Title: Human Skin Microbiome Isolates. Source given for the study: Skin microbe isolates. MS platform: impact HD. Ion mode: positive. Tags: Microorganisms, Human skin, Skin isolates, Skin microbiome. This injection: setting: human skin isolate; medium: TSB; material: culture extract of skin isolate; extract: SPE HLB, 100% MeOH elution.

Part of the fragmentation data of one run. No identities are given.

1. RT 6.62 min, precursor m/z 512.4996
88.0435:105 95.0544:69 123.0149:74 146.0763:59 181.0626:145 184.8667:130 228.2128:175 242.8294:55 256.2480:912 257.2532:216 283.2505:999 284.2527:307 311.2882:99 312.2889:102 512.5012:625

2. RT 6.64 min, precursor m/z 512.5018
88.0432:63 102.0606:50 209.0606:72 228.2121:64 256.2477:999 257.2524:113 258.2565:53 267.1056:52 274.2613:104 283.2488:854 284.2515:170 311.2841:94 512.4988:693

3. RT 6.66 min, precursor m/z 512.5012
158.9386:68 184.8718:67 195.0831:54 209.0616:53 212.2284:51 228.2151:56 251.0736:68 256.2481:812 257.2521:176 274.2581:77 282.2686:53 283.2500:999 284.2530:153 311.2787:99 312.2831:65 509.2988:78 510.3900:63 512.5008:605

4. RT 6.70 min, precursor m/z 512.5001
123.0134:96 228.2104:66 256.2475:809 257.2523:317 263.1121:54 274.2638:80 283.2493:999 284.2541:314 311.2803:62 512.4995:506

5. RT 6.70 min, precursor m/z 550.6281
183.1271:46 184.8671:50 211.1230:47 229.1401:62 326.1974:33 548.3220:24 550.6267:999

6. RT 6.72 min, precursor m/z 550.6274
177.0261:44 183.1302:27 184.8681:38 191.0102:24 211.1244:49 229.1388:141 241.1419:25 284.2884:28 298.3348:74 299.3397:35 301.1329:27 326.2001:45 547.3924:24 550.6250:999

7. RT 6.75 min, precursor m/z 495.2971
163.0516:60 184.8657:87 195.0780:39 209.0655:40 229.1401:54 237.0912:46 309.1533:43 325.1499:40 495.2978:999

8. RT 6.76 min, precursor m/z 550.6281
184.8719:29 195.0762:26 211.1233:46 229.1368:106 237.0911:25 253.1241:24 298.3405:32 326.1930:26 489.4254:31 491.3625:25 547.3647:25 547.4196:35 547.4678:34 550.6263:999

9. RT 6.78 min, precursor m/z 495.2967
123.0130:64 137.0538:39 184.8717:50 202.8814:41 212.2168:42 242.8283:46 307.1000:45 441.2073:48 493.2194:72 493.3363:48 495.2971:999

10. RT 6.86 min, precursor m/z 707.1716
123.0131:23 184.8707:25 200.9324:18 286.9907:26 357.0648:34 358.0476:19 359.0186:23 437.1897:23 489.3701:19 551.3309:21 663.4540:24 704.4763:24 705.3781:74 705.4658:21 705.5227:19 707.1707:999

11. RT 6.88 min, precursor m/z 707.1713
184.8721:20 223.0424:15 284.7944:14 285.9950:20 286.9992:15 299.0538:17 301.0472:17 349.1896:13 355.0657:15 356.0653:19 357.0610:34 431.0725:15 437.1899:16 495.2640:18 551.3212:16 607.4051:20 663.4553:12 705.3391:13 705.3793:29 705.4993:17 707.1714:999

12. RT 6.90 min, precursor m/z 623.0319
289.9296:83 290.9169:46 291.9275:43 311.9352:43 331.9442:140 349.9541:51 351.9508:104 353.9444:47 373.9547:64 393.9612:246 395.9578:45 413.9693:149 415.9658:148 455.9821:183 457.9782:68 475.9873:217 477.9852:370 478.9888:47 540.0036:999 541.0068:82 558.0140:301 623.0317:794

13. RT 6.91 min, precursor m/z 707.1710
175.0083:7 184.8661:15 221.0990:10 223.0464:11 225.0342:8 267.1062:8 285.9929:8 299.0501:12 301.0484:12 355.0558:11 356.0601:13 357.0596:40 359.0196:21 360.0228:8 361.0158:12 607.3898:11 663.4578:9 704.5286:7 705.3532:8 705.4769:10 705.5212:10 707.1702:999

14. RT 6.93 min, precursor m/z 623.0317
269.9216:52 287.9344:59 289.9294:68 290.9147:45 291.9267:48 329.9478:45 331.9427:154 333.9389:54 351.9506:101 352.9336:48 353.9460:50 393.9637:286 413.9703:164 415.9658:141 455.9825:245 457.9761:69 475.9887:256 477.9859:389 540.0035:999 541.0068:95 558.0153:371 623.0323:775

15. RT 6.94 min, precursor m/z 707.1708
355.0535:25 356.0662:39 357.0592:71 361.0248:18 495.2624:25 551.3243:36 552.3303:23 607.3830:24 705.3658:30 705.4843:29 705.5616:21 707.1712:999

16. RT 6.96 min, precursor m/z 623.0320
125.9644:48 269.9233:44 289.9305:90 290.9156:41 291.9240:42 329.9463:48 331.9425:138 333.9384:51 351.9501:125 353.9460:51 373.9549:47 393.9633:261 413.9706:143 415.9659:187 455.9818:224 457.9785:84 475.9893:221 477.9861:433 540.0040:999 541.0078:75 558.0158:319 623.0320:790

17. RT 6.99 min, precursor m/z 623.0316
125.9640:53 269.9209:48 287.9345:60 289.9289:77 290.9148:62 291.9270:50 331.9421:130 333.9380:57 351.9502:95 353.9467:49 393.9630:231 395.9576:57 413.9701:139 415.9657:170 455.9833:231 457.9794:74 475.9905:270 477.9844:361 540.0039:999 541.0057:92 558.0159:282 623.0321:815

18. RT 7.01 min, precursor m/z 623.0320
269.9228:60 287.9346:46 289.9303:73 311.9365:53 329.9469:51 331.9445:136 351.9520:92 353.9440:54 373.9568:45 393.9637:275 395.9622:61 411.9727:47 413.9707:169 415.9669:141 455.9821:194 457.9797:56 475.9894:238 477.9861:367 540.0036:999 541.0059:90 558.0151:344 623.0328:773

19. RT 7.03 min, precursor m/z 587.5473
123.0144:26 184.8666:18 284.8036:20 519.2539:42 558.0135:25 585.3056:31 585.4323:53 587.5480:999

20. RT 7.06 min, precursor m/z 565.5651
90.9441:41 132.9580:55 184.8681:131 267.2562:67 281.2815:128 282.2667:947 283.2672:341 284.2752:104 298.3323:47 299.2923:154 300.2921:52 309.3171:127 310.2981:999 311.2959:271 312.3116:126 327.3244:70 563.3765:50 563.4161:65

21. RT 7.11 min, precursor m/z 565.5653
267.2533:42 281.2830:95 282.2653:788 283.2688:265 284.2808:122 299.2973:112 300.2974:68 309.3140:156 310.2982:999 311.2997:248 312.3088:57 327.3263:224 328.3286:63 563.3809:68

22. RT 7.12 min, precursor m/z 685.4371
685.4378:999

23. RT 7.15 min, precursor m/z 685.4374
685.4376:999 685.5253:7

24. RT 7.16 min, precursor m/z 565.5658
267.2552:67 281.2782:135 282.2658:999 283.2685:247 284.2806:71 299.2933:147 300.2966:43 309.3158:146 310.2993:876 311.3015:357 312.3114:63 327.3262:125 328.3294:56

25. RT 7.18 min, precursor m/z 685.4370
685.4369:999

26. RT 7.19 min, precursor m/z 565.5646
281.2808:138 282.2661:999 283.2693:161 284.2767:91 299.2930:123 309.3155:110 310.2987:996 311.3005:244 327.3251:96 328.3292:47

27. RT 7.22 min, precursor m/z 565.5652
281.2807:117 282.2661:936 283.2682:225 299.2927:148 300.2982:45 309.3135:163 310.2980:999 311.3006:174 312.3084:55 327.3243:176 328.3297:46 565.5627:45

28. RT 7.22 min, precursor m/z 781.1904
105.0393:30 116.1149:104 118.0929:38 123.0162:20 158.9425:30 226.0233:19 252.8586:35 267.0971:19 283.0350:18 285.0016:30 299.0471:23 355.0544:19 356.0613:23 357.0560:20 431.0824:18 437.1925:17 607.3874:21 777.6431:25 779.4155:21 779.5054:19 781.1892:999

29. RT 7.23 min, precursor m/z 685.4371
685.4371:999

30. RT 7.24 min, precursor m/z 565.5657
281.2811:133 282.2656:999 283.2676:214 284.2819:77 299.2902:135 300.2972:79 309.3142:153 310.2975:912 311.3030:245 327.3251:180 328.3297:44

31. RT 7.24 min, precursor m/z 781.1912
105.0397:17 116.1148:60 118.0956:13 122.0677:15 283.2443:12 299.0488:13 343.0077:14 355.0634:51 356.0621:27 357.0622:44 358.0631:14 359.0197:16 360.0208:21 361.0197:16 373.0890:20 431.0777:15 433.0867:13 607.3948:18 715.4996:14 778.5692:17 779.5164:16 781.1918:999

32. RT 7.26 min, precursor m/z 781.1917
105.0396:52 116.1147:73 122.0692:38 132.9621:18 149.0200:20 223.0473:26 284.9955:40 299.0512:24 300.0509:18 301.0486:29 355.0579:63 356.0578:30 357.0591:63 359.0237:18 360.0175:18 361.0133:26 373.0918:18 777.5688:18 778.5646:21 779.4268:20 779.5466:21 781.1885:999

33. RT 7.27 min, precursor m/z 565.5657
281.2811:194 282.2664:994 283.2699:212 284.2833:49 299.2933:207 309.3148:151 310.2993:999 311.2997:311 312.3122:43 327.3254:155

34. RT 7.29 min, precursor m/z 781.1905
105.0405:37 116.1157:141 167.0304:25 200.9292:34 223.0463:34 284.9935:30 301.0460:34 355.0622:77 356.0632:48 357.0596:26 358.0527:33 371.0940:28 495.2654:33 587.5526:32 605.3923:22 663.4539:23 778.5782:21 781.1902:999

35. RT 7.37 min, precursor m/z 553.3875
184.8655:40 298.3350:45 313.1692:254 550.6265:999 551.6291:536 553.3840:53

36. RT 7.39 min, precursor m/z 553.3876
298.3348:74 313.1696:213 550.6272:999 551.6298:465 553.3854:64

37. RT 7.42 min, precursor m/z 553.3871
298.3346:45 313.1694:165 550.6265:999 551.6303:444 553.3886:79

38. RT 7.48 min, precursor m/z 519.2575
90.9441:29 132.9591:32 184.8670:41 516.3600:46 517.2731:34 517.3300:56 517.3743:73 517.4509:29 519.2590:999

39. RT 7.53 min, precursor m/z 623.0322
125.9642:59 167.9772:53 247.9155:49 269.9216:81 287.9332:88 289.9306:92 291.9258:65 331.9447:177 351.9506:136 353.9477:59 393.9638:315 395.9609:90 413.9704:140 415.9648:176 455.9841:246 457.9732:59 475.9905:275 477.9850:455 540.0049:999 541.0049:134 558.0146:400 623.0319:869

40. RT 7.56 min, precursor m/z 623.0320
125.9629:49 269.9207:54 289.9304:71 291.9279:53 329.9459:50 331.9433:129 351.9517:109 352.9392:50 373.9558:60 393.9641:239 395.9585:82 413.9698:157 415.9679:161 455.9831:245 457.9815:73 475.9886:217 477.9841:337 478.9772:49 540.0031:999 541.0049:97 558.0144:295 623.0309:706

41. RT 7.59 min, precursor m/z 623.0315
247.9168:71 287.9341:66 289.9274:50 331.9417:143 333.9378:49 349.9554:71 351.9485:121 353.9429:41 393.9637:223 395.9583:62 413.9683:159 415.9688:140 455.9819:187 457.9822:51 475.9890:205 477.9849:390 540.0026:999 541.0063:88 558.0165:334 621.4155:69 623.0311:737

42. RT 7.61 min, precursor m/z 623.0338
269.9234:65 289.9283:76 290.9157:53 291.9225:42 331.9424:163 333.9360:41 351.9496:79 353.9425:61 393.9633:282 395.9625:60 413.9693:181 415.9644:127 416.9547:42 455.9815:239 457.9774:70 475.9895:237 477.9858:357 540.0040:999 541.0064:93 558.0167:297 621.4306:70 623.0323:654

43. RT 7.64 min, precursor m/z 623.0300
247.9181:59 269.9227:62 287.9358:51 289.9319:77 290.9123:110 291.9256:59 331.9433:147 333.9372:50 351.9513:72 353.9481:53 391.9663:48 393.9632:235 413.9694:108 415.9704:97 455.9807:227 475.9890:258 477.9848:324 540.0021:999 541.0067:98 558.0126:360 621.4222:51 623.0301:829

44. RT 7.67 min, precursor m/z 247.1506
83.0281:61 107.0301:89 124.0597:999 125.0612:52 148.0616:397 165.0906:140

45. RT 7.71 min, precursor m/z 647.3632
147.0911:16 158.9412:57 172.9569:17 193.0728:17 200.9346:17 226.9317:27 237.0910:16 249.0928:15 252.8613:17 291.0988:20 347.1667:20 348.1706:15 385.2182:16 441.2866:31 442.2852:27 644.4637:23 644.5839:16 644.8458:15 645.4932:38 645.5692:31 647.3637:999

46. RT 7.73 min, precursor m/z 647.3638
172.9544:13 179.0846:10 226.9327:11 249.0887:9 347.1683:22 441.2924:15 442.2934:10 586.5339:9 591.4002:9 644.5460:8 645.3592:11 645.4937:14 647.3619:999

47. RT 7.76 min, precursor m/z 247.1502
107.0305:128 124.0591:999 125.0613:69 148.0617:230 165.0906:63

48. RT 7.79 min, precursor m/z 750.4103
88.0794:71 709.3821:999 710.3864:500 711.3817:519 712.3870:176

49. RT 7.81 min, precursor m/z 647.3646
158.9416:53 172.9583:33 200.9335:31 226.9370:32 266.8733:27 347.1635:49 441.2941:49 587.5427:24 591.4594:26 608.4207:129 609.4237:73 610.4257:39 644.5281:31 645.4562:31 645.5498:50 647.3647:999

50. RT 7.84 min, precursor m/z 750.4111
88.0804:87 685.4342:41 709.3822:999 710.3837:523 711.3802:525 712.3858:216 713.3832:46

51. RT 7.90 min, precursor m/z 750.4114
88.0787:58 709.3834:999 710.3868:509 711.3831:570 712.3862:224 713.3862:46

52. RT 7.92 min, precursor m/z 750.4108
88.0797:41 709.3821:999 710.3867:501 711.3821:544 712.3874:256

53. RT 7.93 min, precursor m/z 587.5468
90.9443:28 120.9584:20 156.9784:22 158.9421:21 176.9928:26 184.8642:20 184.9578:20 200.9338:20 474.3122:48 497.2761:22 519.2584:272 520.2612:134 521.2648:25 530.3757:21 585.3337:21 585.4503:129 585.5434:63 587.5475:999

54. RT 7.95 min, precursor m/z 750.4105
709.3815:999 710.3859:536 711.3808:660 712.3809:211

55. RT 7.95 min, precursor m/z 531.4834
90.9451:87 123.0118:64 132.9608:27 158.9387:125 226.9368:35 529.2892:37 529.3774:50 529.4223:59 529.4561:64 531.4829:999

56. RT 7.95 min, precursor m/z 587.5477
90.9450:29 132.9616:21 158.9396:36 177.0667:21 223.0750:17 319.1730:17 497.2794:24 519.2572:293 520.2659:65 585.3153:21 585.3631:24 585.4478:174 585.5212:72 587.5474:999

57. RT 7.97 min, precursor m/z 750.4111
685.4414:40 709.3814:999 710.3857:574 711.3820:584 712.3827:249 713.3841:42

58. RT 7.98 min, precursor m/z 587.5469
146.9779:23 158.9399:29 176.9912:25 200.9309:22 209.0576:27 216.8996:31 226.9304:28 437.1837:23 497.2695:26 519.2587:267 520.2623:138 585.3523:21 585.4514:124 585.5346:35 587.5474:999

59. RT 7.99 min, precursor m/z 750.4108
88.0796:75 693.3564:43 709.3812:999 710.3864:527 711.3807:585 712.3843:193 713.3898:47

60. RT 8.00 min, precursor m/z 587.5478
158.9409:22 200.9303:25 216.9051:18 226.9343:32 315.1873:23 519.2584:306 519.3700:21 520.2615:84 529.3843:18 584.3016:19 585.3011:29 585.4449:120 585.5247:66 587.5480:999

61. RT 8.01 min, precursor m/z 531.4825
90.9449:83 158.9427:131 179.0817:37 205.0210:29 226.9363:59 237.0975:31 265.1253:30 329.1560:28 467.2085:30 529.2964:41 529.4238:55 531.4833:999

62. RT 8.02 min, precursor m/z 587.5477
90.9446:22 104.9620:23 124.9918:23 158.9439:33 172.9565:23 184.8669:46 200.9350:22 237.0953:22 251.1097:30 327.1392:22 343.2104:34 497.2787:40 519.2584:319 520.2625:137 521.2632:25 585.2872:28 585.4474:153 585.5249:50 587.5484:999

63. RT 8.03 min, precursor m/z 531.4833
90.9455:108 158.9405:132 191.0439:36 193.0618:44 226.9290:51 315.1788:43 347.2483:34 529.2744:39 529.3678:47 529.4537:107 531.4835:999
